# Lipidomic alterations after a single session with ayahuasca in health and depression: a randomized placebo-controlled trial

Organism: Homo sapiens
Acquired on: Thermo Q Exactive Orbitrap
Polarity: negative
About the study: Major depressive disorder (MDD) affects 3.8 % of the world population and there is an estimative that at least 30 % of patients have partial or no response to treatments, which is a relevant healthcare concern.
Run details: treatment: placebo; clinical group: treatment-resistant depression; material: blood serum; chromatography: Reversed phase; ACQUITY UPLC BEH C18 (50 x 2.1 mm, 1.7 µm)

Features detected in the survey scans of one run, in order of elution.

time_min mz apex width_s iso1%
8.73 621.262 2.4e5 10 -
8.73 675.541 2.3e5 7 -
8.73 291.007 1.9e5 8 -
8.73 298.247 1.7e5 27 -
8.73 431.227 1.3e5 5 -
8.74 465.032 4.6e5 11 -
8.74 595.276 4.3e5 9 -
8.74 647.511 3.1e5 55 -
8.74 116.328 3.1e5 62 -
8.74 466.576 2.6e5 6 -
8.74 621.208 2.4e5 43 -
8.74 625.287 2.4e5 26 -
8.74 487.210 2.4e5 9 -
8.74 271.119 2.4e5 11 -
8.74 843.593 2.1e5 8 -
8.74 217.087 2.0e5 30 -
8.74 495.318 2.0e5 30 -
8.74 101.061 2.0e5 11 -
8.74 264.946 1.6e5 14 -
8.74 301.078 1.4e5 7 -
8.74 367.261 1.3e5 7 -
8.75 515.281 3.0e5 44 -
8.75 509.333 2.2e5 10 -
8.75 336.910 2.1e5 19 -
8.75 394.981 2.0e5 16 -
8.75 479.306 1.8e5 5 -
8.75 227.165 1.8e5 17 -
8.75 664.321 1.6e5 9 -
8.75 158.989 1.5e5 8 -
8.75 140.973 1.3e5 9 -
8.76 421.300 2.3e5 14 -
8.76 127.996 2.0e5 9 -
8.78 545.284 3.9e5 22 -
8.78 314.980 2.1e5 7 -
8.78 543.320 2.1e5 11 -
8.78 425.364 2.1e5 19 -
8.78 259.155 2.1e5 14 -
8.78 216.917 1.8e5 30 -
8.78 445.242 1.8e5 4 -
8.78 319.034 1.7e5 5 -
8.79 580.339 4.2e5 6 48
8.79 375.203 3.0e5 5 -
8.79 283.192 2.2e5 22 -
8.79 125.097 2.0e5 20 -
8.79 203.029 1.7e5 14 -
8.79 485.214 1.6e5 4 -
8.79 689.364 1.4e5 4 -
8.80 216.991 3.8e5 4 -
8.80 542.300 3.7e5 23 -
8.80 463.328 3.5e5 26 -
8.80 855.592 3.1e5 31 -
8.80 202.030 3.0e5 9 -
8.80 717.462 2.4e5 21 -
8.80 168.030 2.1e5 13 -
8.80 299.150 1.9e5 28 -
8.81 816.575 1.8e5 6 -
8.81 336.964 1.7e5 3 -
8.81 155.108 1.6e5 8 -
8.81 665.316 1.4e5 6 -
8.81 159.979 1.3e5 9 -
8.82 517.266 3.9e5 5 -
8.82 285.271 2.5e5 25 -
8.82 518.266 2.5e5 4 -
8.82 839.574 2.4e5 13 -
8.82 123.902 1.7e5 19 -
8.82 200.174 1.5e5 13 -
8.84 408.287 2.2e5 9 -
8.84 209.004 2.0e5 24 -
8.84 203.029 1.7e5 14 -
8.84 415.233 1.7e5 14 -
8.85 279.040 1.9e5 4 -
8.85 148.970 1.3e5 6 -
8.86 271.228 1.6e5 4 -
8.87 141.023 3.1e5 5 -
8.87 377.003 2.0e5 6 -
8.87 180.067 1.5e5 9 -
8.88 137.027 3.9e5 9 -
8.88 519.349 3.6e5 21 -
8.88 216.992 3.3e5 5 -
8.88 304.964 2.7e5 48 -
8.88 396.983 2.5e5 17 -
8.88 211.134 2.3e5 63 -
8.88 401.218 2.2e5 6 -
8.88 215.129 1.8e5 9 -
8.88 411.348 1.8e5 6 -
8.88 201.031 1.6e5 8 -
8.88 221.067 1.6e5 9 -
8.88 162.020 1.5e5 6 -
8.88 367.261 1.5e5 4 -
8.90 239.129 2.1e5 21 -
8.90 118.918 2.0e5 11 -
8.90 517.301 1.7e5 12 -
8.90 173.045 1.5e5 9 -
8.90 389.182 1.4e5 7 -
8.90 183.004 1.3e5 9 -
8.90 457.998 1.2e5 6 -
8.91 487.290 4.1e5 14 -
8.91 361.187 1.9e5 22 -
8.91 383.281 1.4e5 4 -
8.91 359.208 1.1e5 5 -
8.92 297.280 3.4e5 66 -
8.92 586.334 3.1e5 31 -
8.92 694.248 2.4e5 27 -
8.92 581.515 2.2e5 19 -
8.92 387.203 1.8e5 19 -
8.92 619.325 1.5e5 11 -
8.92 317.197 1.2e5 4 -
8.93 325.311 4.1e5 40 -
8.93 522.239 2.2e5 22 -
8.93 357.192 2.0e5 15 -
8.93 257.103 1.8e5 5 -
8.93 173.082 1.7e5 5 -
8.93 300.081 1.6e5 8 -
8.93 187.134 1.4e5 7 -
8.94 141.062 2.1e5 56 -
8.94 274.962 1.9e5 13 -
8.94 463.294 1.8e5 9 -
8.94 267.233 1.7e5 15 -
8.94 225.113 1.6e5 12 -
8.94 313.238 1.5e5 8 -
8.96 285.207 2.0e5 27 -
8.96 543.321 1.7e5 8 -
8.97 465.569 4.6e5 11 -
8.97 465.361 4.1e5 62 -
8.97 525.309 3.3e5 58 -
8.97 731.477 2.5e5 19 -
8.97 558.304 2.2e5 12 -
8.97 126.905 2.1e5 27 -
8.97 194.989 2.1e5 12 -
8.97 664.321 1.8e5 12 -
8.97 173.118 1.8e5 8 -
8.97 341.196 1.4e5 9 -
8.98 693.247 3.8e5 25 -
8.98 367.358 3.6e5 19 -
8.98 508.481 3.6e5 12 -
8.98 681.302 2.0e5 6 -
8.98 176.981 1.6e5 8 -
8.98 437.025 1.6e5 12 -
8.98 216.918 1.4e5 7 -
8.99 563.275 3.8e5 6 -
8.99 637.306 2.9e5 37 -
8.99 549.295 2.0e5 6 -
8.99 358.946 1.9e5 8 -
8.99 113.061 1.8e5 12 -
8.99 532.287 1.6e5 5 -
9.00 604.252 4.0e5 17 62
9.00 417.341 3.9e5 39 -
9.00 640.265 2.9e5 8 -
9.00 717.462 2.4e5 19 -
9.00 241.145 2.2e5 22 -
9.00 116.579 2.0e5 44 -
9.00 541.347 2.0e5 11 -
9.00 466.577 1.9e5 17 -
9.02 887.565 4.4e5 3 -
9.02 465.253 3.6e5 19 -
9.02 132.868 2.4e5 48 -
9.02 509.315 2.3e5 12 -
9.02 139.007 2.3e5 34 -
9.02 116.204 2.1e5 54 -
9.02 228.045 2.1e5 12 -
9.02 243.160 2.1e5 4 -
9.02 366.270 2.0e5 30 -
9.02 331.176 2.0e5 28 -
9.02 264.946 1.9e5 7 -
9.02 411.348 1.8e5 4 -
9.02 221.999 1.8e5 7 -
9.02 116.453 1.6e5 68 -
9.02 134.865 1.6e5 6 -
9.02 353.342 1.6e5 9 -
9.03 141.022 3.4e5 19 -
9.03 442.980 2.5e5 13 -
9.03 364.985 2.0e5 27 -
9.03 517.280 1.9e5 4 -
9.03 209.004 1.6e5 9 -
9.04 465.048 4.4e5 16 -
9.04 697.327 4.0e5 40 -
9.04 629.301 2.1e5 4 -
9.04 217.088 2.0e5 50 -
9.04 517.301 1.7e5 5 -
9.04 691.339 1.6e5 6 -
9.04 301.129 1.3e5 8 -
9.04 283.155 1.0e5 4 -
9.05 116.080 9.8e4 3 -
9.06 694.248 2.1e5 5 -
9.06 401.182 1.9e5 7 -
9.06 216.917 1.8e5 25 -
9.08 284.030 2.4e5 101 -
9.08 215.010 2.3e5 24 -
9.08 146.963 2.1e5 18 -
9.08 215.129 1.7e5 9 -
9.08 428.915 1.4e5 6 -
9.08 245.103 1.3e5 5 -
9.08 287.114 1.3e5 7 -
9.08 197.118 1.2e5 7 -
9.09 298.156 2.4e5 91 -
9.09 597.218 2.0e5 27 -
9.09 116.579 1.7e5 12 -
9.09 441.019 1.6e5 18 -
9.10 548.298 2.8e5 33 -
9.10 693.302 2.4e5 42 -
9.10 582.377 2.2e5 8 -
9.10 283.192 1.7e5 7 -
9.10 577.521 1.7e5 12 -
9.10 434.860 1.6e5 25 -
9.10 213.015 1.4e5 9 -
9.11 141.010 2.4e5 7 -
9.11 548.314 2.4e5 8 -
9.11 203.029 2.2e5 16 -
9.11 204.026 2.0e5 6 -
9.11 361.012 2.0e5 12 -
9.11 126.905 1.9e5 6 -
9.11 357.192 1.9e5 5 -
9.11 224.023 1.3e5 9 -
9.12 313.165 2.4e5 14 -
9.12 217.108 2.0e5 7 -
9.12 356.965 1.6e5 18 -
9.12 431.228 1.6e5 21 -
9.12 173.045 1.4e5 13 -
9.14 465.033 3.7e5 9 44
9.14 389.290 2.1e5 29 -
9.14 393.171 2.0e5 11 -
9.14 276.943 9.3e4 7 -
9.15 484.265 4.2e5 57 -
9.15 684.597 2.4e5 29 -
9.15 588.306 2.2e5 27 -
9.15 580.538 2.0e5 4 -
9.15 537.487 1.9e5 6 -
9.15 369.301 1.9e5 9 -
9.15 691.562 1.9e5 12 -
9.15 415.233 1.6e5 9 -
9.15 748.332 1.2e5 4 -
9.16 497.316 3.7e5 37 -
9.16 465.253 3.3e5 15 -
9.16 227.165 2.5e5 22 -
9.16 256.946 1.9e5 5 -
9.16 826.597 1.7e5 24 -
9.16 517.280 1.7e5 25 -
9.16 173.082 1.7e5 6 -
9.16 387.203 1.7e5 5 -
9.16 562.288 1.6e5 7 -
9.16 551.342 1.6e5 9 -
9.16 270.252 1.4e5 20 -
9.16 692.338 1.3e5 8 -
9.17 141.023 3.1e5 19 -
9.17 445.267 2.3e5 6 -
9.17 336.910 1.8e5 6 -
9.18 228.205 2.5e5 39 -
9.18 203.030 2.4e5 44 -
9.18 855.592 2.3e5 11 -
9.18 603.306 2.2e5 23 -
9.18 633.494 1.8e5 8 -
9.18 229.144 1.6e5 9 -
9.18 496.341 1.3e5 9 -
9.20 257.103 2.3e5 17 -
9.20 698.329 2.3e5 18 -
9.20 776.616 2.3e5 11 -
9.20 375.203 2.0e5 7 -
9.20 437.025 1.7e5 29 -
9.20 509.316 1.7e5 7 -
9.20 635.561 1.7e5 12 -
9.20 229.108 1.6e5 9 -
9.20 628.344 1.6e5 8 -
9.20 731.477 1.6e5 6 -
9.20 345.155 1.6e5 7 -
9.20 716.287 1.5e5 22 -
9.20 365.343 1.3e5 6 -
9.20 383.280 1.3e5 7 -
9.21 465.584 2.9e5 7 -
9.21 687.308 2.1e5 10 -
9.21 567.224 1.7e5 10 -
9.21 173.118 1.4e5 14 -
9.21 276.931 1.2e5 7 -
9.21 197.309 1.1e5 19 -
9.21 217.091 1.1e5 7 -
9.22 137.027 4.1e5 19 -
9.22 579.535 2.3e5 19 -
9.22 201.077 2.2e5 75 -
9.22 168.020 2.0e5 52 -
9.22 336.964 1.8e5 22 -
9.22 259.119 1.8e5 33 -
9.23 508.481 1.8e5 10 -
9.23 241.181 1.4e5 9 -
9.23 378.059 1.4e5 4 -
9.23 494.899 1.2e5 7 -
9.24 465.233 1.8e5 8 -
9.24 200.174 1.8e5 29 -
9.24 379.252 1.7e5 11 -
9.24 127.040 1.7e5 19 -
9.24 333.155 1.6e5 9 -
9.24 415.198 1.5e5 10 -
9.24 473.282 1.4e5 6 -
9.26 271.119 2.0e5 70 -
9.26 471.294 1.7e5 4 -
9.26 407.187 1.3e5 5 -
9.26 748.331 1.1e5 7 -
9.27 863.564 2.0e5 5 -
9.27 331.176 1.7e5 14 -
9.27 617.269 1.3e5 8 -
9.27 221.067 1.3e5 9 -
9.27 387.329 1.2e5 11 -
9.27 116.453 1.0e5 6 -
9.28 639.568 3.8e5 12 -
9.28 101.061 2.3e5 26 -
9.28 301.165 1.7e5 17 -
9.28 354.014 1.6e5 10 -
9.28 234.158 1.5e5 24 -
9.28 389.182 1.4e5 10 -
9.29 171.066 1.4e5 8 -
9.29 535.386 1.3e5 4 -
9.29 411.348 1.2e5 7 -
9.29 393.267 1.2e5 6 -
9.29 186.114 1.2e5 6 -
9.30 216.992 4.0e5 15 -
9.30 187.098 2.4e5 128 -
9.30 403.197 1.8e5 6 -
9.30 221.999 1.7e5 7 -
9.30 285.207 1.5e5 19 -
9.33 642.542 2.1e5 13 -
9.33 387.203 1.7e5 6 -
9.33 299.186 1.6e5 6 -
9.33 173.082 1.5e5 29 -
9.33 301.078 1.1e5 10 -
9.33 245.997 1.1e5 12 -
9.34 465.574 3.1e5 5 -
9.34 640.571 2.1e5 7 -
9.34 776.615 1.8e5 10 -
9.34 461.240 1.5e5 14 -
9.34 566.380 1.5e5 14 -
9.34 301.129 1.3e5 6 -
9.35 174.992 2.3e5 48 -
9.35 156.944 1.8e5 54 -
9.35 439.379 1.6e5 7 -
9.35 418.913 1.4e5 14 -
9.35 249.150 1.4e5 6 -
9.35 282.252 1.3e5 9 -
9.35 482.298 1.3e5 10 -
9.36 563.281 2.7e5 14 -
9.36 465.046 2.3e5 4 -
9.36 449.099 2.0e5 20 -
9.36 199.134 1.9e5 30 -
9.36 658.373 1.8e5 5 -
9.36 681.302 1.6e5 6 -
9.36 197.963 1.5e5 12 -
9.36 479.305 1.4e5 4 -
9.37 465.580 2.0e5 21 -
9.37 268.901 1.9e5 35 -
9.37 132.923 1.5e5 11 -
9.37 692.338 1.3e5 14 -
9.37 522.239 1.1e5 7 -
9.37 216.004 1.1e5 9 -
9.37 413.220 1.0e5 6 -
9.37 294.179 1.0e5 7 -
9.37 431.030 9.8e4 9 -
9.39 360.017 2.5e5 55 -
9.39 345.155 1.5e5 13 -
9.39 597.349 1.3e5 13 -
9.39 257.240 9.8e4 7 -
9.40 378.985 1.9e5 13 -
9.40 434.861 1.5e5 5 -
9.40 503.286 1.3e5 4 -
9.40 225.113 1.2e5 4 -
9.41 562.288 1.7e5 19 -
9.41 162.020 1.5e5 3 -
9.41 840.576 1.4e5 7 -
9.41 270.252 1.2e5 7 -
9.41 401.182 1.2e5 4 -
9.44 870.623 4.1e5 31 -
9.44 137.027 3.9e5 11 -
9.44 123.902 2.0e5 43 -
9.44 300.081 1.9e5 16 -
9.44 327.145 1.4e5 10 -
9.44 327.254 1.2e5 11 -
9.44 178.095 1.1e5 11 -
9.45 141.023 1.9e5 8 -
9.45 255.124 1.4e5 28 -
9.45 343.212 1.2e5 5 -
9.45 457.281 1.2e5 7 -
9.45 419.230 1.1e5 4 -
9.45 159.102 1.1e5 7 -
9.46 141.012 2.6e5 7 -
9.46 156.981 2.0e5 60 -
9.46 479.375 1.9e5 9 -
9.46 803.262 1.7e5 14 -
9.46 333.156 1.7e5 6 -
9.46 558.303 1.6e5 6 -
9.46 173.045 1.5e5 16 -
9.46 475.254 1.4e5 16 -
9.46 287.114 1.2e5 4 -
9.46 299.186 1.2e5 5 -
9.46 209.004 1.1e5 6 -
9.46 842.590 1.1e5 7 -
9.47 473.384 3.3e5 5 34
9.47 486.310 1.8e5 34 -
9.47 437.276 1.6e5 23 -
9.47 535.386 1.5e5 11 -
9.47 508.481 1.5e5 12 -
9.47 371.208 1.4e5 19 -
9.47 343.176 1.3e5 9 -
9.47 149.061 1.1e5 6 -
9.47 112.982 1.0e5 6 -
